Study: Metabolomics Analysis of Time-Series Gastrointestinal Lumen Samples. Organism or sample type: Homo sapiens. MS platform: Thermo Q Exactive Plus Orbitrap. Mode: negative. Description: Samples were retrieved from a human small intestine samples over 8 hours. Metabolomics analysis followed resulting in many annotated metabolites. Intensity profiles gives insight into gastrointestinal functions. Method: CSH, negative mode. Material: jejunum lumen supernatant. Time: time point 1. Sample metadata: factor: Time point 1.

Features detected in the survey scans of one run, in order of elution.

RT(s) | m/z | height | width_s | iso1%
632 | 278.9382 | 6.1e4 | 5 | -
632 | 507.3733 | 2.3e5 | 4 | -
632 | 212.0513 | 2.2e5 | 10 | -
632 | 420.3216 | 1.7e5 | 4 | -
632 | 213.0891 | 1.7e5 | 7 | -
632 | 233.1540 | 6.8e4 | 10 | -
632 | 308.9509 | 6.5e4 | 8 | -
632 | 550.9720 | 5.8e4 | 3 | -
633 | 383.1736 | 1.3e5 | 22 | -
633 | 274.9709 | 1.4e5 | 2 | -
633 | 158.9702 | 8.1e4 | 14 | -
633 | 232.9644 | 7.8e4 | 8 | -
633 | 891.6773 | 2.1e5 | 2 | -
633 | 819.6381 | 1.7e5 | 10 | -
633 | 272.0952 | 8.0e4 | 5 | -
633 | 434.9796 | 7.8e4 | 10 | -
633 | 166.9925 | 6.9e4 | 8 | -
634 | 171.1377 | 2.2e5 | 8 | -
634 | 494.9194 | 1.8e5 | 2 | -
634 | 418.9656 | 1.3e5 | 3 | -
634 | 455.2493 | 7.0e4 | 3 | -
634 | 382.9143 | 6.8e4 | 18 | -
634 | 483.3263 | 1.4e5 | 7 | -
634 | 318.9789 | 1.4e5 | 3 | -
634 | 245.0670 | 6.7e4 | 4 | -
635 | 208.9335 | 1.7e5 | 4 | -
635 | 564.9878 | 7.7e4 | 7 | -
635 | 216.9957 | 7.4e4 | 26 | -
635 | 216.0760 | 6.2e4 | 2 | -
635 | 212.0550 | 4.0e5 | 20 | -
635 | 212.0517 | 2.2e5 | 2 | -
635 | 129.0542 | 7.7e4 | 26 | -
635 | 218.9624 | 7.5e4 | 3 | -
636 | 933.7226 | 7.5e4 | 3 | -
636 | 400.9814 | 6.8e4 | 4 | -
636 | 292.0100 | 1.6e5 | 2 | -
636 | 300.9112 | 1.2e5 | 18 | -
636 | 159.9774 | 1.0e5 | 17 | -
636 | 416.9523 | 7.2e4 | 10 | -
637 | 430.9677 | 1.4e5 | 7 | -
637 | 396.9704 | 7.3e4 | 6 | -
637 | 119.0235 | 5.9e4 | 6 | -
637 | 135.0343 | 2.4e5 | 6 | -
637 | 306.0256 | 2.1e5 | 5 | -
637 | 215.0811 | 6.2e4 | 4 | -
637 | 274.9708 | 5.9e4 | 2 | -
637 | 142.0033 | 5.7e4 | 10 | -
638 | 227.2007 | 8.3e4 | 7 | -
638 | 359.9973 | 1.4e5 | 9 | -
638 | 234.9806 | 1.0e5 | 22 | -
638 | 302.0876 | 7.6e4 | 4 | -
639 | 363.2563 | 7.5e4 | 6 | -
639 | 577.4136 | 1.7e5 | 5 | -
640 | 172.0964 | 6.5e4 | 8 | -
640 | 297.1517 | 6.5e4 | 4 | -
640 | 404.8958 | 5.6e4 | 3 | -
640 | 212.0992 | 2.1e5 | 3 | -
640 | 482.3316 | 1.5e5 | 4 | -
641 | 497.0007 | 2.0e5 | 2 | -
641 | 370.8670 | 6.2e4 | 4 | -
641 | 344.9295 | 2.4e5 | 2 | -
641 | 522.9998 | 2.3e5 | 2 | -
641 | 284.2669 | 1.8e5 | 3 | -
641 | 218.9626 | 1.3e5 | 5 | -
642 | 394.2870 | 1.8e5 | 2 | -
642 | 347.0105 | 7.1e4 | 2 | -
642 | 270.9743 | 6.6e4 | 12 | -
642 | 220.9949 | 6.1e4 | 2 | -
642 | 212.0518 | 2.5e5 | 8 | -
642 | 383.1737 | 1.5e5 | 4 | -
642 | 396.9704 | 6.9e4 | 4 | -
642 | 156.9423 | 6.2e4 | 14 | -
642 | 176.9824 | 2.0e5 | 3 | -
642 | 306.9547 | 1.5e5 | 4 | -
642 | 213.0150 | 9.7e4 | 6 | -
642 | 409.2436 | 7.1e4 | 11 | -
642 | 215.0807 | 6.8e4 | 4 | -
642 | 129.0040 | 6.4e4 | 3 | -
642 | 551.0309 | 5.7e4 | 3 | -
643 | 311.1678 | 2.3e5 | 9 | -
643 | 137.0260 | 2.0e5 | 9 | -
643 | 508.9841 | 1.7e5 | 5 | -
643 | 183.0320 | 7.6e4 | 7 | -
643 | 404.9505 | 1.4e5 | 8 | -
643 | 318.9792 | 8.6e4 | 15 | -
643 | 466.9723 | 6.8e4 | 16 | -
644 | 211.0661 | 1.3e5 | 9 | -
644 | 352.9768 | 1.4e5 | 2 | -
644 | 414.9974 | 7.7e4 | 7 | -
644 | 160.9723 | 6.5e4 | 6 | -
644 | 233.1538 | 6.2e4 | 2 | -
644 | 337.2352 | 6.0e4 | 9 | -
644 | 233.9230 | 9.4e4 | 11 | -
644 | 370.2430 | 7.9e4 | 10 | -
645 | 336.9090 | 1.2e5 | 6 | -
645 | 347.0105 | 1.3e5 | 3 | -
646 | 186.1124 | 2.3e5 | 2 | -
646 | 450.3132 | 1.7e5 | 6 | -
646 | 297.1523 | 1.3e5 | 3 | -
646 | 382.9139 | 8.3e4 | 2 | -
646 | 404.8961 | 8.2e4 | 6 | -
646 | 158.9703 | 8.1e4 | 9 | -
646 | 172.0964 | 7.1e4 | 3 | -
646 | 493.3575 | 6.1e4 | 8 | -
646 | 215.0805 | 1.1e5 | 3 | -
646 | 129.9743 | 7.6e4 | 12 | -
646 | 370.8673 | 6.4e4 | 4 | -
646 | 576.9219 | 5.9e4 | 7 | -
647 | 211.2256 | 3.8e5 | 3 | -
647 | 212.9272 | 3.7e5 | 3 | -
647 | 213.0891 | 1.9e5 | 16 | -
647 | 217.0067 | 7.0e4 | 4 | -
647 | 226.0536 | 1.2e5 | 21 | -
647 | 314.9680 | 5.8e4 | 4 | -
648 | 439.2822 | 1.7e5 | 5 | -
648 | 330.9625 | 1.5e5 | 3 | -
648 | 359.0303 | 1.4e5 | 3 | -
648 | 482.3318 | 8.1e4 | 14 | -
648 | 322.9475 | 1.7e5 | 5 | -
649 | 418.9659 | 1.4e5 | 4 | -
649 | 382.9548 | 7.4e4 | 29 | -
649 | 166.9924 | 7.3e4 | 7 | -
649 | 494.9683 | 1.4e5 | 4 | -
649 | 141.0238 | 9.5e4 | 5 | -
649 | 334.1058 | 7.4e4 | 4 | -
649 | 140.9851 | 2.8e5 | 4 | -
650 | 135.0343 | 2.6e5 | 11 | -
650 | 215.0814 | 1.5e5 | 2 | -
650 | 310.9013 | 7.3e4 | 5 | -
650 | 139.0055 | 4.2e5 | 5 | -
650 | 137.0260 | 2.4e5 | 10 | -
650 | 416.9525 | 1.4e5 | 3 | -
650 | 138.0181 | 1.4e5 | 7 | -
650 | 359.9974 | 7.6e4 | 10 | -
650 | 172.0964 | 7.0e4 | 4 | -
650 | 143.0697 | 6.2e4 | 2 | -
651 | 194.9874 | 3.0e5 | 113 | -
651 | 220.9949 | 7.3e4 | 2 | -
651 | 248.9961 | 2.3e5 | 3 | -
651 | 336.9632 | 2.2e5 | 13 | -
651 | 142.0218 | 7.3e4 | 2 | -
651 | 302.9682 | 5.7e4 | 3 | -
652 | 370.2429 | 1.4e5 | 2 | -
652 | 245.0670 | 5.9e4 | 2 | -
652 | 212.0484 | 1.9e5 | 9 | -
652 | 290.1753 | 6.3e4 | 5 | -
652 | 173.1168 | 6.2e4 | 10 | -
652 | 286.9110 | 1.2e5 | 5 | -
652 | 341.1264 | 6.2e4 | 8 | -
653 | 213.1336 | 1.7e5 | 17 | -
653 | 494.9194 | 1.4e5 | 9 | -
653 | 455.2490 | 1.3e5 | 7 | -
653 | 198.9742 | 6.8e4 | 4 | -
654 | 224.0223 | 1.7e5 | 3 | -
654 | 409.2435 | 1.6e5 | 2 | -
654 | 409.2900 | 1.4e5 | 2 | -
654 | 466.9724 | 1.4e5 | 5 | -
654 | 933.7247 | 8.2e4 | 16 | -
654 | 270.9743 | 5.9e4 | 4 | -
654 | 234.9808 | 8.2e4 | 7 | -
654 | 218.9625 | 6.0e4 | 7 | -
655 | 213.0150 | 1.0e5 | 18 | -
655 | 388.9576 | 5.6e4 | 4 | -
655 | 118.0283 | 2.1e5 | 7 | -
655 | 158.9703 | 7.5e4 | 9 | -
655 | 300.1252 | 7.2e4 | 11 | -
655 | 337.2350 | 6.8e4 | 5 | -
656 | 211.2268 | 2.5e5 | 11 | -
656 | 486.8989 | 6.5e4 | 11 | -
656 | 139.0055 | 4.5e5 | 6 | -
656 | 370.2430 | 1.4e5 | 1 | -
656 | 320.9702 | 7.5e4 | 4 | -
656 | 434.9796 | 6.4e4 | 4 | -
656 | 125.0416 | 5.7e4 | 8 | -
656 | 430.9681 | 1.4e5 | 4 | -
656 | 278.9381 | 7.4e4 | 13 | -
656 | 142.0395 | 6.1e4 | 4 | -
657 | 212.0517 | 2.4e5 | 6 | -
657 | 171.1377 | 2.1e5 | 2 | -
657 | 286.9111 | 1.5e5 | 2 | -
657 | 383.1736 | 1.3e5 | 13 | -
657 | 445.3527 | 1.2e5 | 12 | -
657 | 400.9814 | 7.6e4 | 9 | -
657 | 245.0672 | 7.4e4 | 11 | -
657 | 156.9423 | 6.2e4 | 2 | -
657 | 308.9511 | 6.1e4 | 3 | -
658 | 141.0101 | 2.7e5 | 9 | -
658 | 148.1116 | 1.9e5 | 3 | -
658 | 211.0662 | 6.2e4 | 4 | -
658 | 450.3137 | 1.4e5 | 4 | -
658 | 300.9113 | 6.8e4 | 11 | -
658 | 211.2220 | 6.6e4 | 3 | -
658 | 274.1804 | 6.5e4 | 7 | -
658 | 255.1529 | 5.5e4 | 3 | -
659 | 551.0306 | 1.2e5 | 9 | -
659 | 212.9304 | 7.3e4 | 3 | -
659 | 232.9644 | 7.1e4 | 7 | -
659 | 300.0084 | 6.8e4 | 5 | -
659 | 157.0141 | 6.5e4 | 5 | -
659 | 172.0965 | 6.2e4 | 4 | -
659 | 143.9899 | 1.6e5 | 4 | -
660 | 263.0118 | 2.2e5 | 6 | -
660 | 379.2793 | 7.4e4 | 4 | -
660 | 350.9620 | 5.6e4 | 2 | -
660 | 116.9269 | 1.7e5 | 15 | -
660 | 220.0189 | 1.4e5 | 8 | -
660 | 304.2100 | 1.3e5 | 3 | -
660 | 270.9741 | 5.8e4 | 6 | -
660 | 146.0232 | 5.5e4 | 2 | -
661 | 135.0343 | 2.8e5 | 11 | -
661 | 115.9191 | 2.3e5 | 15 | -
661 | 310.9013 | 7.4e4 | 7 | -
661 | 404.8960 | 7.1e4 | 4 | -
662 | 159.9774 | 1.3e5 | 8 | -
662 | 336.9089 | 8.3e4 | 4 | -
662 | 160.9723 | 7.4e4 | 13 | -
662 | 255.1529 | 7.1e4 | 4 | -
662 | 466.9729 | 6.1e4 | 2 | -
662 | 302.9680 | 1.4e5 | 11 | -
662 | 418.9119 | 1.2e5 | 2 | -
662 | 232.1692 | 7.0e4 | 4 | -
662 | 358.9451 | 2.3e5 | 15 | -
662 | 211.2243 | 2.1e5 | 3 | -
662 | 334.1059 | 1.3e5 | 4 | -
662 | 226.0535 | 8.1e4 | 3 | -
662 | 129.0542 | 6.5e4 | 3 | -
663 | 210.9306 | 1.4e5 | 3 | -
663 | 220.9948 | 1.3e5 | 17 | -
663 | 258.0785 | 6.0e4 | 8 | -
663 | 213.0891 | 1.8e5 | 6 | -
663 | 359.1522 | 1.8e5 | 3 | -
663 | 234.9807 | 8.0e4 | 8 | -
663 | 240.1048 | 7.7e4 | 7 | -
663 | 220.0189 | 7.1e4 | 3 | -
663 | 341.1267 | 6.6e4 | 4 | -
664 | 387.0612 | 1.4e5 | 4 | -
664 | 396.9704 | 6.8e4 | 10 | -
664 | 233.9229 | 6.3e4 | 5 | -
664 | 344.1344 | 4.1e5 | 65 | -
664 | 286.1107 | 2.4e5 | 6 | -
664 | 405.3026 | 2.1e5 | 6 | -
664 | 412.9654 | 2.1e5 | 4 | -
664 | 137.0259 | 1.9e5 | 5 | -
664 | 384.9703 | 1.8e5 | 9 | -
664 | 277.0274 | 1.5e5 | 3 | -
664 | 256.9561 | 6.8e4 | 12 | -
665 | 212.0482 | 2.4e5 | 8 | -
665 | 181.0080 | 2.0e5 | 5 | -
665 | 281.2477 | 1.6e5 | 5 | -
665 | 494.9194 | 1.5e5 | 5 | -
665 | 300.1253 | 8.6e4 | 6 | -
665 | 274.9708 | 7.5e4 | 4 | -
665 | 185.0457 | 6.7e4 | 5 | -
665 | 481.3289 | 4.4e5 | 8 | 34
665 | 892.6789 | 3.8e5 | 5 | 22
665 | 577.4129 | 3.3e5 | 3 | -
665 | 379.2670 | 3.3e5 | 5 | -
665 | 311.1677 | 3.2e5 | 6 | -
665 | 256.2354 | 2.4e5 | 3 | -
665 | 619.4602 | 2.2e5 | 4 | 31
665 | 256.0820 | 1.9e5 | 4 | -
665 | 777.5910 | 1.6e5 | 3 | -
665 | 454.9535 | 8.7e4 | 15 | -
665 | 409.2898 | 7.3e4 | 5 | -
666 | 819.6377 | 2.7e5 | 5 | 32
666 | 450.3133 | 2.4e5 | 8 | -
666 | 394.2867 | 1.8e5 | 7 | -
666 | 332.9946 | 1.8e5 | 2 | -
666 | 445.2203 | 1.7e5 | 6 | -
666 | 171.1013 | 1.7e5 | 4 | -
666 | 330.9624 | 1.4e5 | 5 | -
666 | 508.3476 | 8.6e4 | 5 | -
666 | 297.1521 | 7.8e4 | 18 | -
666 | 278.9379 | 7.0e4 | 14 | -
666 | 391.1467 | 6.5e4 | 6 | -
666 | 308.9509 | 6.3e4 | 3 | -
666 | 284.9895 | 4.0e5 | 158 | -
666 | 507.3738 | 3.3e5 | 7 | 38
666 | 891.6768 | 3.3e5 | 5 | -
666 | 212.0960 | 2.8e5 | 8 | -
666 | 420.3218 | 2.4e5 | 4 | -
666 | 269.0875 | 2.2e5 | 8 | -
666 | 934.7265 | 1.9e5 | 4 | -
666 | 201.0243 | 1.8e5 | 3 | -
666 | 382.9142 | 1.7e5 | 3 | -
666 | 705.5509 | 1.7e5 | 5 | -
666 | 933.7244 | 1.4e5 | 6 | -
666 | 290.1752 | 8.5e4 | 3 | -
666 | 141.0244 | 8.5e4 | 14 | -
666 | 145.0855 | 6.4e4 | 3 | -
667 | 469.2643 | 3.1e5 | 16 | -
667 | 497.0008 | 1.9e5 | 3 | -
667 | 465.3237 | 1.4e5 | 11 | -
667 | 173.1168 | 7.8e4 | 7 | -
667 | 255.1527 | 7.5e4 | 2 | -
667 | 143.0698 | 6.7e4 | 21 | -
667 | 173.9560 | 2.1e5 | 4 | -
667 | 363.2563 | 1.4e5 | 12 | -
667 | 394.2619 | 7.0e4 | 6 | -
667 | 215.0809 | 6.3e4 | 4 | -
667 | 196.0238 | 1.4e5 | 15 | -
667 | 404.9504 | 8.3e4 | 19 | -
668 | 140.9847 | 3.3e5 | 7 | -
668 | 292.8904 | 1.4e5 | 3 | -
668 | 183.0317 | 7.4e4 | 12 | -
668 | 495.0048 | 7.2e4 | 3 | -
668 | 458.9406 | 7.0e4 | 7 | -
668 | 166.9924 | 6.3e4 | 17 | -
668 | 129.0542 | 6.0e4 | 15 | -
669 | 468.9685 | 2.0e5 | 3 | -
669 | 359.0302 | 1.3e5 | 5 | -
669 | 146.0233 | 7.6e4 | 19 | -
669 | 297.9968 | 6.5e4 | 4 | -
669 | 242.9847 | 6.0e4 | 4 | -
669 | 480.9885 | 1.4e5 | 9 | -
669 | 212.0410 | 7.3e4 | 2 | -
669 | 129.9742 | 6.1e4 | 3 | -
670 | 135.0344 | 2.7e5 | 4 | -
670 | 318.9790 | 8.2e4 | 11 | -
670 | 280.9776 | 2.6e5 | 2 | -
670 | 306.9546 | 1.3e5 | 16 | -
670 | 216.9957 | 7.5e4 | 11 | -
671 | 212.0515 | 2.4e5 | 13 | -
671 | 256.0820 | 1.8e5 | 4 | -
671 | 337.2352 | 1.5e5 | 4 | -
671 | 300.9111 | 6.2e4 | 6 | -
671 | 300.1251 | 1.4e5 | 3 | -
671 | 140.9791 | 6.8e4 | 3 | -
671 | 246.9801 | 6.1e4 | 4 | -
672 | 414.9975 | 1.5e5 | 8 | -
672 | 605.0031 | 6.8e4 | 6 | -
672 | 310.9016 | 6.4e4 | 7 | -
672 | 233.1539 | 6.1e4 | 5 | -
672 | 212.0515 | 2.2e5 | 12 | -
672 | 394.2620 | 7.2e4 | 7 | -
672 | 486.8985 | 6.6e4 | 6 | -
673 | 226.0536 | 6.9e4 | 8 | -
673 | 434.9794 | 6.0e4 | 5 | -
674 | 137.0259 | 1.8e5 | 5 | -
674 | 211.2262 | 3.5e5 | 2 | -
674 | 212.9262 | 3.5e5 | 3 | -
674 | 215.0809 | 1.3e5 | 6 | -
674 | 176.9823 | 1.8e5 | 7 | -
674 | 213.0891 | 1.8e5 | 6 | -
674 | 213.0208 | 1.6e5 | 11 | -
674 | 302.9683 | 7.8e4 | 5 | -
674 | 211.0661 | 6.2e4 | 4 | -
675 | 234.9200 | 1.3e5 | 10 | -
675 | 245.0669 | 7.2e4 | 7 | -
676 | 363.2561 | 7.2e4 | 8 | -
676 | 233.9230 | 6.7e4 | 7 | -
676 | 334.1056 | 5.6e4 | 7 | -
676 | 396.9704 | 7.6e4 | 7 | -
676 | 220.9948 | 6.2e4 | 7 | -
676 | 214.0128 | 5.9e4 | 12 | -
677 | 381.0081 | 3.9e5 | 89 | -
677 | 213.1353 | 1.7e5 | 14 | -
677 | 157.0104 | 1.5e5 | 4 | -
677 | 256.9559 | 1.3e5 | 2 | -
677 | 414.9975 | 1.2e5 | 10 | -
677 | 352.9768 | 8.1e4 | 10 | -
677 | 445.3524 | 8.1e4 | 9 | -
678 | 348.9650 | 3.2e5 | 37 | -
678 | 482.9847 | 2.5e5 | 5 | -
678 | 304.2086 | 1.5e5 | 6 | -
678 | 365.2663 | 1.4e5 | 3 | -
678 | 388.9576 | 6.5e4 | 3 | -
678 | 300.9111 | 5.9e4 | 3 | -
678 | 374.0129 | 2.0e5 | 3 | -
678 | 212.0995 | 1.9e5 | 11 | -
678 | 440.9481 | 1.5e5 | 7 | -
678 | 318.9793 | 7.9e4 | 3 | -
678 | 210.9306 | 7.6e4 | 5 | -
678 | 166.9924 | 7.6e4 | 9 | -
678 | 135.0342 | 2.8e5 | 8 | -
678 | 334.9494 | 2.0e5 | 9 | -
678 | 137.0260 | 1.9e5 | 3 | -
678 | 158.9700 | 7.2e4 | 4 | -
678 | 590.9873 | 6.8e4 | 3 | -
678 | 215.0802 | 6.5e4 | 3 | -
679 | 332.9944 | 2.0e5 | 3 | -
679 | 409.2436 | 1.4e5 | 6 | -
679 | 198.9742 | 8.0e4 | 11 | -
679 | 294.1785 | 8.0e4 | 3 | -
679 | 551.0306 | 1.0e5 | 23 | -
679 | 455.0487 | 6.2e4 | 4 | -
680 | 156.9796 | 1.9e5 | 13 | -
680 | 141.0088 | 2.6e5 | 6 | -
680 | 192.9573 | 1.3e5 | 5 | -
680 | 215.0669 | 1.2e5 | 3 | -
680 | 270.9742 | 7.6e4 | 5 | -
681 | 495.0045 | 7.1e4 | 4 | -
681 | 278.9381 | 6.9e4 | 4 | -
681 | 145.0856 | 6.1e4 | 3 | -
681 | 447.2172 | 6.0e4 | 6 | -
682 | 148.1116 | 1.6e5 | 4 | -
682 | 404.9505 | 7.4e4 | 5 | -
682 | 216.9957 | 6.3e4 | 2 | -
682 | 413.0019 | 2.8e5 | 21 | -
682 | 155.9455 | 8.2e4 | 23 | -
